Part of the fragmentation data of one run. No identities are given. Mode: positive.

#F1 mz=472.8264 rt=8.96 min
mz_array <- c(144.0760, 133.0857, 177.1104, 333.1882, 166.0878, 240.1142, 375.1938, 399.2714, 457.3163)
intensity_array <- c(100, 97, 93, 42, 36, 30, 30, 29, 29)

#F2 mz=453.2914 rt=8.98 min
mz_array <- c(453.2896, 450.2884, 450.7779, 144.0760, 133.0889)
intensity_array <- c(100, 8, 5, 5, 4)

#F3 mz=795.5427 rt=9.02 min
mz_array <- c(795.5414, 795.0358)
intensity_array <- c(100, 2)

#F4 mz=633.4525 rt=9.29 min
mz_array <- c(633.4545, 177.1157)
intensity_array <- c(100, 3)

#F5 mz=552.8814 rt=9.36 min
mz_array <- c(133.0858, 177.1090, 347.2057, 525.2903)
intensity_array <- c(100, 52, 47, 36)

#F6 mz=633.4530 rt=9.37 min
mz_array <- c(633.4529, 133.0870)
intensity_array <- c(100, 4)

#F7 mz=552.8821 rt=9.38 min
mz_array <- c(177.1091, 133.0873, 199.0910)
intensity_array <- c(100, 99, 99)

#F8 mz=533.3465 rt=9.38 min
mz_array <- c(533.3459, 531.3851, 525.2834, 133.0865)
intensity_array <- c(100, 99, 13, 11)

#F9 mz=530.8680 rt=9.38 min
mz_array <- c(525.2864, 403.2256, 481.2670, 144.0763)
intensity_array <- c(100, 34, 33, 26)

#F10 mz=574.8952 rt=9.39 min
mz_array <- c(133.0867)
intensity_array <- c(100)

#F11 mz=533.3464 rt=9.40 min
mz_array <- c(533.3449, 531.3825, 177.1112, 525.2869, 133.0844)
intensity_array <- c(100, 76, 9, 8, 7)

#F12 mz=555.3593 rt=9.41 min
mz_array <- c(555.3592, 133.0868)
intensity_array <- c(100, 6)

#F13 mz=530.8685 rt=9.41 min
mz_array <- c(133.0863, 177.1107, 525.2861)
intensity_array <- c(100, 75, 72)

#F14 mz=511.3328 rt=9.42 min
mz_array <- c(511.3343, 481.2642, 495.2779, 177.1153)
intensity_array <- c(100, 9, 7, 5)

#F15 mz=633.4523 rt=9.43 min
mz_array <- c(633.4526, 147.1046)
intensity_array <- c(100, 1)

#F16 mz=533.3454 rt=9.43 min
mz_array <- c(533.3452, 531.3827, 177.1106)
intensity_array <- c(100, 47, 6)

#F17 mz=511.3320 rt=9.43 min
mz_array <- c(511.3316, 289.1637)
intensity_array <- c(100, 6)

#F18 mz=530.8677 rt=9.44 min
mz_array <- c(529.3647, 525.2750, 133.0843, 177.1095)
intensity_array <- c(100, 53, 36, 33)

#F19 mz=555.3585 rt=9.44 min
mz_array <- c(555.3575, 133.0855)
intensity_array <- c(100, 8)

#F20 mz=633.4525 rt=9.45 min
mz_array <- c(633.4536, 630.4105)
intensity_array <- c(100, 1)

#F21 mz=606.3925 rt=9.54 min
mz_array <- c(606.3947, 604.4362, 603.4484, 303.1750)
intensity_array <- c(100, 10, 10, 5)

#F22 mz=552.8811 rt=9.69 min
mz_array <- c(133.0850, 177.1133, 333.1837, 377.2139, 144.0754, 166.0883, 525.2823, 89.0602)
intensity_array <- c(100, 72, 48, 44, 39, 34, 33, 29)

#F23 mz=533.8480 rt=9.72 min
mz_array <- c(533.8477, 177.1119, 144.0754, 531.3908, 377.2109, 525.2862, 188.1012, 133.0847)
intensity_array <- c(100, 15, 13, 12, 10, 8, 7, 7)

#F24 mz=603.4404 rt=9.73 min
mz_array <- c(603.4402, 177.1144)
intensity_array <- c(100, 4)

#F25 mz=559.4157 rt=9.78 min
mz_array <- c(559.4156)
intensity_array <- c(100)

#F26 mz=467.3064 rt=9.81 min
mz_array <- c(467.3063, 177.1107)
intensity_array <- c(100, 8)

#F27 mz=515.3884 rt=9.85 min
mz_array <- c(515.3893)
intensity_array <- c(100)

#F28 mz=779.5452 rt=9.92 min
mz_array <- c(779.5474, 177.1112)
intensity_array <- c(100, 5)

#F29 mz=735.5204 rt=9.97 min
mz_array <- c(735.5198, 187.1088)
intensity_array <- c(100, 3)

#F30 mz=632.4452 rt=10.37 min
mz_array <- c(133.0867, 147.1042, 177.1142, 405.2513, 449.2809, 447.2430, 632.4545, 199.0944, 361.2192, 391.2263)
intensity_array <- c(100, 87, 85, 83, 65, 64, 61, 57, 56, 54)

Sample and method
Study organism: Homo sapiens
Mass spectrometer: maXis
This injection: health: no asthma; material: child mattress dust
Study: Mattress Dust
Tags: asthma
